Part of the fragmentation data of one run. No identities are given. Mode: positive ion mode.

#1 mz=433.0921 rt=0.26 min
mass_to_charge <- c(90.0550, 165.0011, 185.0421, 203.0528, 267.0463, 365.1059, 366.1092)
rel <- c(10, 5, 10, 22, 8, 100, 15)

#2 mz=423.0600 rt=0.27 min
mass_to_charge <- c(80.9481, 185.0422, 203.0528, 365.1060, 366.1094)
rel <- c(11, 14, 27, 100, 15)

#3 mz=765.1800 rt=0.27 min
mass_to_charge <- c(185.0422, 203.0526, 365.1059, 366.1091, 423.0640)
rel <- c(6, 10, 100, 13, 11)

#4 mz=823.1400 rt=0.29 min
mass_to_charge <- c(185.0425, 203.0526, 324.9908, 365.1059, 366.1096)
rel <- c(6, 12, 6, 100, 10)

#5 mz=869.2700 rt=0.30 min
mass_to_charge <- c(185.0424, 203.0528, 365.1057, 366.1093, 527.1585, 528.1613)
rel <- c(7, 15, 100, 12, 46, 7)

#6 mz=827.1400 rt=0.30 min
mass_to_charge <- c(126.0221, 142.0262, 185.0427, 203.0529, 245.0505, 365.1057, 366.1086, 485.0601)
rel <- c(8, 13, 5, 10, 11, 100, 27, 4)

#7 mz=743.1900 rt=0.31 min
mass_to_charge <- c(143.0193, 185.0293, 239.0172, 245.0507, 246.0523, 257.0512, 263.0611, 275.0607, 305.0716, 365.0934, 366.0956, 401.0698, 402.0725, 425.1140)
rel <- c(7, 8, 7, 100, 21, 8, 15, 13, 23, 24, 6, 27, 9, 10)

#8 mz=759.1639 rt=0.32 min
mass_to_charge <- c(170.9967, 189.0064, 201.0073, 219.0174, 243.0173, 261.0281, 279.0387, 291.0391, 321.0501, 351.0586, 381.0688, 399.0810, 417.0472, 441.0915)
rel <- c(16, 17, 18, 15, 14, 100, 47, 12, 34, 9, 17, 5, 57, 19)

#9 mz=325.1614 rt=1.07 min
mass_to_charge <- c(59.0496, 85.0284, 85.0648, 87.0441, 97.0289, 123.0809, 127.0752, 140.0688, 149.0959, 165.0923, 181.0509, 307.1165, 307.1505, 325.1621)
rel <- c(1, 1, 1, 3, 1, 2, 1, 2, 1, 1, 1, 1, 2, 100)

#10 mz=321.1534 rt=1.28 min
mass_to_charge <- c(95.0492, 123.0442, 133.0286, 139.0390, 241.1443, 257.0336, 267.1232, 303.1409, 304.1447, 321.1529)
rel <- c(6, 4, 4, 9, 5, 5, 4, 100, 16, 59)

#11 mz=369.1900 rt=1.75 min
mass_to_charge <- c(85.0285, 85.0650, 95.0856, 119.0856, 123.0804, 149.0962, 161.1328, 163.1118, 174.1042, 189.1275, 190.1310, 191.1430, 207.1381, 369.1883)
rel <- c(11, 8, 32, 10, 16, 38, 10, 12, 7, 44, 8, 11, 40, 100)

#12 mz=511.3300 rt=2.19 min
mass_to_charge <- c(121.0284, 137.0598, 151.0392, 167.0705, 181.0497, 267.1566, 268.1601)
rel <- c(10, 19, 5, 18, 25, 100, 15)

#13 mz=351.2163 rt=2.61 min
mass_to_charge <- c(93.0699, 95.0855, 99.0441, 107.0856, 109.0648, 123.0804, 125.0961, 133.1012, 135.0805, 153.0911, 183.1018, 193.1225, 211.1328, 351.2139)
rel <- c(6, 7, 29, 7, 12, 7, 10, 6, 8, 24, 7, 10, 13, 100)

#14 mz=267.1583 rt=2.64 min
mass_to_charge <- c(81.0701, 93.0700, 95.0856, 99.0441, 107.0856, 109.0648, 121.1012, 127.1118, 135.0806, 165.0912, 183.1016, 209.1173, 249.1485, 267.1568)
rel <- c(33, 36, 41, 46, 40, 44, 41, 37, 37, 36, 42, 35, 48, 100)

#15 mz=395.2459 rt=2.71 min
mass_to_charge <- c(59.0496, 71.0495, 93.0699, 95.0491, 95.0856, 99.0441, 107.0855, 109.0649, 123.0804, 125.0962, 127.1117, 153.0912, 209.1171, 395.2422)
rel <- c(88, 52, 74, 58, 70, 85, 69, 66, 67, 100, 63, 55, 59, 89)

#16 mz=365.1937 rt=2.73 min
mass_to_charge <- c(71.0495, 83.0493, 93.0699, 95.0491, 95.0855, 99.0441, 107.0855, 109.0648, 123.0806, 125.0962, 135.0804, 165.0909, 347.1841, 365.1929)
rel <- c(7, 7, 8, 8, 11, 13, 8, 11, 10, 8, 7, 8, 10, 100)

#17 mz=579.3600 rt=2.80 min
mass_to_charge <- c(59.0496, 81.0701, 83.0493, 95.0492, 95.0857, 97.0649, 99.0442, 107.0856, 109.0647, 123.0806, 125.0961, 165.0911, 463.2675, 579.3536)
rel <- c(13, 10, 10, 10, 8, 8, 9, 12, 9, 11, 17, 8, 10, 100)

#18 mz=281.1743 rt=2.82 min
mass_to_charge <- c(81.0700, 93.0699, 95.0855, 99.0442, 107.0855, 121.1012, 123.0805, 127.1117, 135.0804, 137.0962, 210.0760, 245.1535, 263.1640, 281.1727)
rel <- c(51, 57, 67, 49, 51, 73, 51, 71, 53, 67, 68, 50, 80, 100)

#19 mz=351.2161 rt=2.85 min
mass_to_charge <- c(93.0699, 99.0441, 107.0855, 109.0648, 123.0805, 125.0961, 149.0961, 165.0910, 167.1067, 183.1016, 209.1170, 293.1743, 333.2051, 351.2132)
rel <- c(19, 42, 20, 18, 16, 29, 22, 17, 17, 36, 28, 24, 30, 100)

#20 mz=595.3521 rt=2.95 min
mass_to_charge <- c(59.0497, 81.0701, 95.0857, 107.0856, 109.0647, 123.0805, 125.0961, 167.0705, 227.1273, 245.1388, 379.2096, 437.2527, 479.2621, 595.3461)
rel <- c(19, 24, 18, 23, 20, 25, 37, 20, 35, 17, 36, 17, 27, 100)

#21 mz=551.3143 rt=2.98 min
mass_to_charge <- c(81.0701, 89.0597, 93.0699, 95.0492, 95.0857, 104.1071, 107.0855, 125.0962, 184.0735, 227.1280, 251.1255, 335.1459, 335.1837, 551.3210)
rel <- c(35, 33, 35, 33, 31, 34, 37, 64, 49, 55, 32, 33, 37, 100)

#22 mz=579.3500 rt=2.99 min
mass_to_charge <- c(59.0496, 81.0700, 83.0493, 83.0856, 95.0855, 97.0648, 107.0856, 109.0649, 125.0961, 139.0753, 227.1275, 463.2674, 521.3105, 579.3533)
rel <- c(14, 9, 10, 10, 11, 12, 11, 10, 20, 11, 17, 18, 10, 100)

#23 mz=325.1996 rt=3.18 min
mass_to_charge <- c(71.0859, 81.0701, 93.0700, 95.0856, 99.0441, 99.0805, 107.0856, 109.0649, 109.1013, 123.0805, 137.0963, 289.1787, 307.1902, 325.1981)
rel <- c(59, 59, 62, 80, 100, 74, 69, 58, 63, 94, 60, 90, 83, 99)

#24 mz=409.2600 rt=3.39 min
mass_to_charge <- c(69.0703, 81.0702, 89.0598, 93.0700, 95.0856, 99.0442, 107.0856, 109.1014, 111.1169, 123.0807, 125.0962, 195.1228, 256.2270, 409.2588)
rel <- c(14, 10, 15, 9, 15, 14, 11, 9, 13, 9, 12, 14, 10, 100)

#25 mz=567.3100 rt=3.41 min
mass_to_charge <- c(81.0702, 93.0701, 95.0492, 95.0856, 99.0442, 107.0857, 109.0650, 109.1015, 123.0419, 123.0807, 125.0963, 163.1123, 165.0901, 567.3018)
rel <- c(58, 54, 56, 76, 95, 81, 63, 61, 70, 74, 100, 53, 51, 76)

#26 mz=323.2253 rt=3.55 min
mass_to_charge <- c(71.0859, 81.0701, 93.0700, 95.0856, 99.0442, 99.0805, 107.0857, 109.1013, 123.0806, 125.0962, 153.0912, 205.1588, 207.1382, 305.2105)
rel <- c(100, 83, 72, 80, 67, 90, 62, 65, 60, 68, 61, 59, 91, 79)

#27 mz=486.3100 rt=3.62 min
mass_to_charge <- c(81.0701, 93.0700, 95.0856, 97.0650, 99.0441, 107.0856, 109.1014, 123.0805, 125.0962, 133.1012, 141.0911, 163.1121, 227.1275, 451.2658)
rel <- c(89, 65, 93, 65, 66, 100, 66, 63, 78, 60, 69, 70, 60, 56)

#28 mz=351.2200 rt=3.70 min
mass_to_charge <- c(71.0859, 81.0700, 86.0602, 93.0701, 95.0856, 99.0441, 99.0806, 107.0856, 109.1012, 119.0858, 167.1067, 205.1209, 333.2056, 351.2148)
rel <- c(36, 24, 19, 23, 30, 25, 38, 23, 20, 18, 37, 27, 18, 100)

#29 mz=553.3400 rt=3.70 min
mass_to_charge <- c(59.0496, 81.0701, 93.0700, 95.0857, 99.0441, 107.0856, 109.0649, 109.1013, 123.0806, 125.0962, 127.1118, 143.1069, 149.0961, 553.3364)
rel <- c(60, 54, 56, 58, 49, 83, 49, 60, 55, 100, 55, 49, 48, 70)

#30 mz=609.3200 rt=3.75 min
mass_to_charge <- c(81.0701, 83.0857, 89.0598, 93.0699, 95.0491, 95.0856, 99.0442, 107.0857, 109.0651, 111.0806, 125.0963, 209.1154, 227.1281, 609.3234)
rel <- c(27, 21, 26, 27, 21, 26, 24, 31, 21, 21, 42, 41, 24, 100)

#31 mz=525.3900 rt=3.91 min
mass_to_charge <- c(71.0495, 81.0701, 93.0700, 95.0856, 99.0441, 107.0856, 109.1013, 121.1012, 125.0962, 127.1118, 133.1012, 143.1068, 153.0910, 155.1068)
rel <- c(79, 52, 58, 62, 79, 100, 82, 53, 96, 98, 53, 64, 57, 72)

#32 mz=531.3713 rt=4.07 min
mass_to_charge <- c(57.0704, 81.0700, 83.0857, 89.0598, 93.0700, 95.0856, 99.0442, 107.0855, 109.1012, 111.0806, 123.0805, 125.0961, 227.1276, 531.3694)
rel <- c(18, 26, 20, 26, 29, 36, 19, 23, 21, 21, 30, 38, 22, 100)

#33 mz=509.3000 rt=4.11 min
mass_to_charge <- c(71.0494, 81.0701, 89.0598, 93.0699, 95.0855, 99.0441, 107.0855, 109.1013, 121.1012, 125.0961, 127.1118, 133.1012, 147.1169, 287.1647)
rel <- c(45, 64, 57, 60, 87, 47, 91, 100, 57, 86, 72, 52, 45, 68)

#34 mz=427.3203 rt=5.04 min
mass_to_charge <- c(81.0701, 93.0700, 95.0856, 107.0855, 109.1012, 121.1012, 135.1169, 339.2671, 340.2756, 341.2814, 381.3151, 382.3202, 409.3108, 427.3168)
rel <- c(13, 9, 22, 5, 13, 10, 5, 14, 21, 8, 60, 21, 11, 100)

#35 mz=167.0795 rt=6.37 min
mass_to_charge <- c(87.0442, 124.0871, 125.0722, 125.0823, 125.0908, 167.0800)
rel <- c(22, 100, 8, 10, 7, 22)

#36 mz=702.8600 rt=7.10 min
mass_to_charge <- c(90.9768, 158.9645, 226.9519, 362.9276)
rel <- c(46, 57, 100, 11)

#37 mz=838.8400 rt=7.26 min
mass_to_charge <- c(90.9767, 158.9643, 226.9518, 362.9289, 430.9122, 457.2658, 485.0264, 735.2463)
rel <- c(35, 49, 100, 9, 8, 5, 5, 4)

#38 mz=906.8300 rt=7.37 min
mass_to_charge <- c(90.9767, 158.9640, 226.9522, 229.9395, 297.9377, 362.9259, 430.9163, 881.8568)
rel <- c(29, 42, 100, 5, 5, 19, 8, 6)

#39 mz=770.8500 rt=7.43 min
mass_to_charge <- c(90.9768, 158.9644, 226.9519, 362.9288, 430.9148)
rel <- c(47, 57, 100, 20, 5)

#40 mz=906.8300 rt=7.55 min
mass_to_charge <- c(90.9766, 158.9642, 226.9521, 259.7127, 362.9263, 430.9110, 439.9797, 836.8622)
rel <- c(19, 30, 100, 5, 4, 5, 4, 4)

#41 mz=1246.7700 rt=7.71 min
mass_to_charge <- c(90.9767, 158.9644, 226.9518, 362.9268, 430.9147)
rel <- c(30, 37, 100, 13, 11)

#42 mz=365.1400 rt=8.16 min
mass_to_charge <- c(90.9768, 94.9263, 202.9732, 273.9117, 365.1370)
rel <- c(10, 5, 6, 6, 100)

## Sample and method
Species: Homo sapiens
Mass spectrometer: Q Exactive
Study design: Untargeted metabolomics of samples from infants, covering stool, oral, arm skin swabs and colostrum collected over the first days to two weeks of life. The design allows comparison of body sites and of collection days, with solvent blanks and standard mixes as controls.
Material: oral cavity swab
Extract: ethanol-water (9:1)
Time: day 3
Method: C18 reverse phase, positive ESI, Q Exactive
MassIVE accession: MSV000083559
